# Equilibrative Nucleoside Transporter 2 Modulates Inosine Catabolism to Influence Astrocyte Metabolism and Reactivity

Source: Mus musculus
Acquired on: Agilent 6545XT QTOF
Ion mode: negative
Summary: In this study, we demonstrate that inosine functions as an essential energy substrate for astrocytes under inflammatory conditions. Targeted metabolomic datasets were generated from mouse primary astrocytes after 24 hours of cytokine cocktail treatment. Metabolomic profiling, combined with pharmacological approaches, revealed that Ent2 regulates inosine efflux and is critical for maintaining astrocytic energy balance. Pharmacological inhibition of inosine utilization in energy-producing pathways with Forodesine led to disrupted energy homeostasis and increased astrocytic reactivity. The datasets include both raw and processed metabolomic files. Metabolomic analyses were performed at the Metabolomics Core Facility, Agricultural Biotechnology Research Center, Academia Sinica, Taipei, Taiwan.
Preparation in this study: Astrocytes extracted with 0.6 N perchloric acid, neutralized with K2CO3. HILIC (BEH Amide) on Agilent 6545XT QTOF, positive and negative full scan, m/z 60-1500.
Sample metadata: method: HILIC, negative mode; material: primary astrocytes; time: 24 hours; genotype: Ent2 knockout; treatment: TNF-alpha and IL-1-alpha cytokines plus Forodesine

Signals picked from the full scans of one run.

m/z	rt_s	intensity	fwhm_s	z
77.0	77	1.3e3	3	-
134.0	78	7.7e2	2	-
316.9	78	2.7e3	4	-
318.9	79	1.6e3	4	-
220.9	81	1.3e3	7	-
239.0	85	3.5e3	3	-
229.0	87	8.3e2	6	-
78.9	88	1.2e3	8	-
80.9	88	1.3e3	8	-
344.0	89	1.2e3	7	-
208.0	90	6.3e2	7	-
148.0	90	4.8e2	9	-
130.0	90	1.3e3	8	-
239.0	91	2.4e4	7	1
124.0	91	3.8e3	8	-
80.0	92	1.1e3	6	-
269.0	100	4.5e2	9	-
134.0	102	2.6e3	10	-
141.0	103	1.3e3	16	-
121.0	106	1.5e3	31	-
77.0	107	5.2e2	29	-
165.0	107	4.9e2	20	-
135.0	108	1.0e3	3	-
112.1	109	5.8e2	9	-
92.9	111	2.1e3	3	-
135.0	111	1.4e3	2	-
94.9	111	1.2e3	3	-
237.0	111	1.2e3	2	-
166.0	111	1.1e3	2	-
189.0	111	8.0e2	2	-
146.0	111	6.7e2	2	-
198.0	112	4.0e3	4	1
258.9	112	3.7e3	2	-
200.0	112	1.5e3	4	-
257.9	112	7.8e2	4	-
88.0	112	7.0e2	1	-
130.9	112	5.0e2	3	-
145.0	112	4.7e2	2	-
181.0	112	4.4e2	5	-
134.9	112	3.7e2	2	-
199.0	113	1.6e3	3	-
97.0	113	1.5e3	12	-
53.0	114	4.1e2	4	-
199.0	125	8.3e2	5	-
258.9	126	3.6e3	5	1
146.0	126	1.1e3	2	-
130.9	126	5.5e2	3	-
217.1	126	4.1e2	3	-
232.9	126	5.7e2	6	-
128.9	126	5.4e2	3	-
203.0	126	5.3e2	2	-
97.0	126	5.0e2	5	-
94.9	127	1.1e3	11	-
257.9	127	7.3e2	5	-
100.9	127	3.7e4	35	-
83.0	127	1.1e4	9	-
85.0	127	3.4e3	8	-
92.9	127	1.9e3	8	-
134.9	127	4.2e2	11	-
98.9	128	1.6e5	36	-
157.0	128	1.8e3	6	-
118.0	128	1.1e3	6	-
67.0	128	5.9e2	34	-
649.4	128	5.7e2	7	-
223.0	128	4.2e2	3	-
219.0	129	7.8e2	6	-
175.1	129	7.1e2	5	-
100.0	130	7.1e2	7	-
267.1	131	2.8e3	14	1
673.4	131	5.8e2	7	-
164.1	131	5.5e2	5	-
135.0	132	4.3e2	4	-
89.0	134	9.6e2	7	-
187.0	134	4.0e2	3	-
257.9	135	4.2e2	17	-
135.0	137	4.9e2	10	-
355.1	138	7.7e2	11	-
260.1	141	4.1e3	5	1
216.1	141	2.2e3	5	-
159.1	141	1.7e3	4	-
329.1	141	5.1e2	4	-
218.1	143	1.6e3	5	-
173.0	143	6.2e2	5	-
167.0	143	6.2e2	5	-
154.9	144	3.9e2	8	-
124.0	144	5.9e2	4	-
130.1	145	1.4e3	15	-
72.0	146	1.1e3	2	-
127.0	147	4.1e2	7	-
72.0	148	1.1e3	2	-
249.1	148	4.3e2	2	-
214.0	149	6.2e4	5	1
117.0	149	1.3e3	5	-
89.0	149	4.9e2	3	-
140.0	149	4.9e2	2	-
197.0	149	1.3e3	8	-
134.1	149	5.7e2	4	-
306.0	149	5.0e2	4	-
153.0	149	3.8e2	4	-
199.0	150	4.8e2	12	-
65.0	150	8.7e2	11	-
328.0	151	4.3e3	3	-
219.0	151	7.2e2	3	-
148.0	151	6.9e2	2	-
151.0	152	1.4e3	4	-
212.0	152	1.5e3	3	-
126.0	153	8.6e2	2	-
237.1	153	4.0e3	3	-
144.0	153	8.8e2	3	-
82.0	153	8.0e2	2	-
74.0	153	6.1e2	4	-
128.0	154	9.7e3	3	1
146.0	154	1.1e3	3	-
84.0	154	4.8e2	3	-
173.0	158	4.5e2	13	-
77.0	159	1.9e3	68	-
121.0	159	4.1e3	49	-
165.0	159	1.3e3	20	-
232.0	161	3.9e2	3	-
77.0	161	1.8e3	30	-
271.0	161	1.6e3	12	-
190.0	162	4.5e2	34	-
249.0	163	1.4e3	9	-
124.0	163	4.1e4	5	-
146.0	163	1.1e3	33	-
124.0	172	4.4e4	5	-
352.1	172	2.4e3	2	-
141.0	172	4.3e2	6	-
59.0	173	7.2e2	6	-
180.1	175	5.9e2	7	-
173.0	175	4.5e2	7	-
124.0	176	3.7e4	3	-
201.0	177	1.3e3	27	-
85.0	177	3.9e2	4	-
116.1	177	6.1e2	11	-
271.0	179	1.8e3	12	-
237.1	180	9.9e2	4	-
128.0	181	3.8e3	5	-
124.0	183	1.2e5	6	1
80.0	183	4.4e4	5	1
249.0	183	2.7e3	4	-
146.0	184	4.9e2	3	-
173.0	188	4.2e2	8	-
217.0	188	1.6e3	14	-
181.1	189	1.1e3	7	-
187.1	191	6.2e2	5	-
173.0	193	1.1e3	10	-
154.9	194	7.8e2	9	-
249.0	195	1.5e3	70	-
135.0	195	7.8e2	12	-
95.0	196	7.1e2	17	-
119.0	197	4.3e3	2	-
114.1	197	1.2e3	13	-
141.0	198	2.3e3	4	-
294.9	198	8.9e2	3	-
159.0	198	6.2e2	3	-
394.9	198	5.3e2	5	-
392.9	198	2.0e3	4	-
490.9	198	1.2e3	5	-
115.0	198	9.5e2	6	-
492.9	198	4.5e2	5	-
590.8	199	1.0e3	10	-
644.8	199	3.7e2	2	-
742.8	199	3.7e2	2	-
506.9	199	2.9e3	8	-
310.9	199	2.3e3	8	-
690.8	199	3.7e2	9	-
408.9	200	3.6e3	8	-
588.8	200	2.7e3	8	-
508.9	200	9.3e2	7	-
410.9	200	7.3e2	8	-
312.9	200	4.3e2	5	-
604.9	200	1.7e3	12	-
686.8	201	4.3e3	12	1
882.8	201	2.5e3	21	1
688.8	201	2.0e3	12	-
786.8	201	1.9e3	15	-
606.9	201	6.7e2	12	-
788.8	201	4.1e2	17	-
784.8	201	3.4e3	15	1
980.7	201	2.6e3	18	-
982.7	201	2.0e3	18	1
884.8	201	1.6e3	20	1
1178.7	201	6.1e2	18	-
1078.7	202	1.1e3	19	1
1082.7	202	4.3e2	10	-
1080.7	203	1.0e3	20	1
981.7	203	6.7e2	16	-
648.9	204	1.4e4	22	-
646.9	205	4.6e4	22	-
257.0	205	2.3e3	27	-
158.0	206	9.3e3	28	-
745.9	206	2.5e3	22	-
1010.8	206	3.9e2	11	-
1176.7	206	6.1e2	20	-
647.9	207	3.2e3	22	-
157.0	207	3.8e5	28	-
843.8	207	1.7e3	21	-
748.8	207	1.6e3	21	-
747.9	207	1.2e3	22	-
